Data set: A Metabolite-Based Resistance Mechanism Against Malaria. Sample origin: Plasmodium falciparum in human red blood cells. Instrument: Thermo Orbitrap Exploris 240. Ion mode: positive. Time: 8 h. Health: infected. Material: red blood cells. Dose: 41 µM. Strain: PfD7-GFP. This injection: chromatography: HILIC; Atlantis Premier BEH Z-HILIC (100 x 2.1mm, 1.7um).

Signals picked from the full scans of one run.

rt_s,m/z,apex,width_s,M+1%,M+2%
580,735.2769,3.5e5,7,-,-
580,503.2005,3.4e5,14,-,-
580,239.0790,2.9e5,11,-,-
580,410.1650,2.8e5,9,-,-
580,239.0494,2.2e5,12,-,-
581,60.0273,1.3e5,9,-,-
581,853.8300,5.0e5,11,74,-
581,481.2056,3.7e5,9,-,-
581,539.1173,3.6e5,14,-,-
582,239.1260,4.3e5,9,-,-
582,119.3016,3.3e5,8,-,-
582,239.1292,3.0e5,13,-,-
582,239.1423,2.4e5,6,-,-
582,239.0424,2.1e5,9,-,-
583,734.2774,4.5e5,13,86,-
583,312.1947,3.1e5,12,-,-
583,847.3434,2.0e5,9,-,-
583,521.2409,2.0e5,13,-,-
583,74.0597,1.4e5,6,-,-
584,481.1954,3.9e5,8,-,-
584,99.0897,3.5e5,9,-,-
584,241.0931,3.5e5,9,-,-
584,242.0982,3.4e5,9,-,-
584,152.0366,2.7e5,8,-,-
584,285.1386,2.3e5,18,-,-
584,532.1111,2.2e5,13,-,-
584,81.9766,2.0e5,8,-,-
584,88.0741,1.8e5,9,-,-
584,759.3393,1.7e5,8,-,-
585,295.0250,2.1e5,15,-,-
585,221.0950,1.7e5,12,-,-
585,237.0903,1.4e5,13,-,-
586,531.1187,4.1e5,12,-,-
586,854.8288,2.5e5,10,103,-
586,732.3289,2.1e5,7,-,-
586,543.1122,2.0e5,13,-,-
586,79.5900,1.8e5,9,-,-
586,726.2910,1.5e5,10,-,-
587,258.1095,3.4e5,10,-,-
587,756.2591,1.8e5,8,-,-
588,81.9209,3.0e5,6,-,-
588,90.0547,2.9e5,23,-,-
588,864.8214,2.3e5,6,-,-
588,536.1204,1.2e5,5,-,-
589,618.2350,5.1e5,6,57,-
589,132.1017,5.0e5,49,-,-
589,748.2753,2.7e5,5,-,-
589,286.1591,1.9e5,18,-,-
589,502.1852,1.6e5,6,-,-
589,194.1172,1.6e5,4,-,-
589,247.1284,1.3e5,4,-,-
590,759.2658,5.3e5,4,-,-
590,537.1419,2.4e5,3,-,-
590,302.1140,2.0e5,7,-,-
590,261.0790,1.6e5,3,-,-
590,132.0765,1.6e5,3,-,-
590,263.0917,1.4e5,4,-,-
590,781.2481,1.2e5,3,-,-
590,262.0867,1.2e5,3,-,-
590,217.1044,1.2e5,37,-,-
590,552.0972,9.9e4,5,-,-
590,264.0865,9.2e4,3,-,-
590,274.0919,7.4e4,7,-,-
590,317.0072,6.4e4,4,-,-
591,299.0434,3.4e5,5,9,-
591,543.1496,1.6e5,4,-,-
591,279.6858,1.0e5,10,-,-
592,147.0762,4.4e5,3,-,-
593,113.1071,3.9e5,12,-,-
593,184.9853,2.6e5,20,-,-
593,406.1316,1.2e5,6,-,-
593,368.2193,6.5e4,7,-,-
594,76.0391,2.6e5,27,-,-
594,88.0755,2.4e5,82,-,-
594,129.1021,1.5e5,48,-,-
595,247.1084,4.7e5,15,7,4
595,194.1173,2.9e5,15,-,-
595,312.1909,8.9e4,7,-,-
596,203.2227,1.5e5,37,15,-
597,199.1206,7.7e4,17,-,-
598,64.0157,2.4e5,20,-,-
598,90.0548,2.4e5,18,-,-
598,300.0839,6.0e4,14,-,-
599,146.1650,4.0e5,12,-,-
599,147.0715,1.4e5,4,-,-
599,527.1416,1.4e5,11,-,-
599,147.0720,1.1e5,9,-,-
599,192.0434,6.4e4,12,-,-
599,472.2396,5.7e4,10,-,-
600,154.1336,1.4e5,11,-,-
600,162.1122,5.7e4,17,-,-
601,131.1177,2.7e5,69,-,-
601,245.9930,1.8e5,12,-,-
601,349.0647,9.7e4,10,-,-
602,84.0442,5.2e5,6,4,-
602,225.1264,3.8e5,9,9,6
602,207.0139,3.0e5,13,-,-
602,315.1271,2.9e5,8,13,-
602,359.0909,2.5e5,12,-,-
602,337.1090,2.3e5,8,11,-
602,151.0475,2.0e5,7,-,-
602,148.0732,1.9e5,8,-,-
602,152.0315,1.9e5,8,-,-
602,505.1597,1.3e5,9,19,-
602,234.1210,1.0e5,12,-,-
602,495.1336,1.0e5,7,-,-
602,372.0442,9.4e4,10,-,-
602,496.1306,7.6e4,8,42,-
602,638.1942,7.3e4,6,-,-
602,293.0839,6.5e4,9,-,-
602,293.1452,6.5e4,6,-,-
602,373.0419,6.1e4,10,-,-
603,492.1254,2.2e5,8,15,-
603,514.1073,2.1e5,8,19,-
603,101.0707,1.7e5,8,-,-
603,477.1609,1.6e5,7,-,-
603,346.0565,1.6e5,9,13,-
603,371.0466,1.5e5,10,-,-
603,682.1579,1.4e5,8,31,-
603,331.0920,1.3e5,9,16,-
603,252.1439,1.3e5,11,-,-
603,499.1429,9.7e4,8,-,-
603,350.0625,8.7e4,8,-,-
603,167.0214,7.9e4,8,-,-
603,290.9652,6.3e4,11,-,-
604,250.0949,1.1e5,12,-,-
604,521.1245,8.1e4,9,-,-
605,375.0651,8.9e4,13,-,-
605,313.9804,6.0e4,7,-,-
608,167.0126,2.0e5,10,-,-
609,130.1588,2.6e5,81,-,-
613,113.1072,3.4e5,37,-,-
613,231.9775,5.8e4,10,-,-
614,331.0598,1.7e5,8,-,-
614,347.0337,7.5e4,9,-,-
614,116.0341,5.8e4,9,-,-
615,87.0551,2.5e5,8,-,-
615,192.9984,2.2e5,11,-,-
615,343.0155,8.2e4,7,-,-
615,322.0315,7.4e4,6,-,-
615,472.0606,7.4e4,7,-,-
615,485.0949,7.1e4,7,-,-
616,194.1173,3.0e5,17,-,-
616,318.0254,1.6e5,7,-,-
616,155.0425,1.5e5,7,-,-
616,303.0609,1.3e5,7,-,-
616,171.0165,9.3e4,6,-,-
616,434.1271,8.3e4,6,-,-
616,325.0428,7.6e4,7,-,-
616,321.0336,7.1e4,7,-,-
616,252.1440,6.7e4,8,-,-
616,104.1068,6.1e4,13,-,-
616,344.0133,6.1e4,7,-,-
616,88.0391,5.8e4,8,-,-
616,435.1143,5.5e4,6,-,-
617,263.0824,5.1e5,8,8,5
617,225.1265,2.4e5,8,9,-
617,284.1062,8.7e4,8,-,-
617,291.0145,7.0e4,8,-,-
618,247.1085,2.8e5,9,10,7
618,90.0548,2.1e5,93,-,-
618,110.0568,9.2e4,8,-,-
619,146.1650,4.9e5,31,9,-
619,118.0861,3.7e5,5,-,-
619,150.0136,8.8e4,7,-,-
619,365.1050,6.6e4,7,-,-
620,165.9875,6.0e4,6,-,-
626,90.9765,6.2e4,35,-,-
626,275.0085,5.5e4,8,-,-
628,167.0126,2.4e5,51,-,-
629,195.1545,1.1e5,8,-,-
629,189.1344,1.4e5,8,9,-
631,247.0575,9.8e4,6,-,-
632,494.8111,7.9e4,58,-,-
634,593.3447,1.2e5,19,75,-
635,231.0973,3.5e5,9,9,-
639,255.1006,3.6e5,8,10,4
639,194.1173,2.5e5,17,-,-
639,433.0923,9.8e4,8,15,-
639,365.1048,8.8e4,7,16,13
639,345.1262,5.9e4,8,-,-
640,230.1132,4.4e5,8,9,-
640,323.1445,2.7e5,9,12,-
640,344.0907,9.1e4,8,15,-
641,75.0998,3.8e5,5,-,-
644,195.0795,5.3e5,8,6,5
644,217.0615,7.7e4,8,-,-
647,274.0919,3.8e5,8,11,-
647,375.2234,2.6e5,9,20,-
647,314.0843,1.4e5,8,11,-
647,292.1024,9.3e4,7,-,-
652,159.0762,9.2e4,8,-,-
653,176.1028,4.0e5,8,6,-
653,198.0847,1.4e5,9,7,-
653,370.0519,2.0e5,15,-,-
654,392.0339,7.3e4,13,-,-
655,194.1173,2.8e5,4,-,-
656,214.0587,8.4e4,6,-,-
657,113.1072,3.1e5,30,-,-
657,391.9887,5.9e4,11,-,-
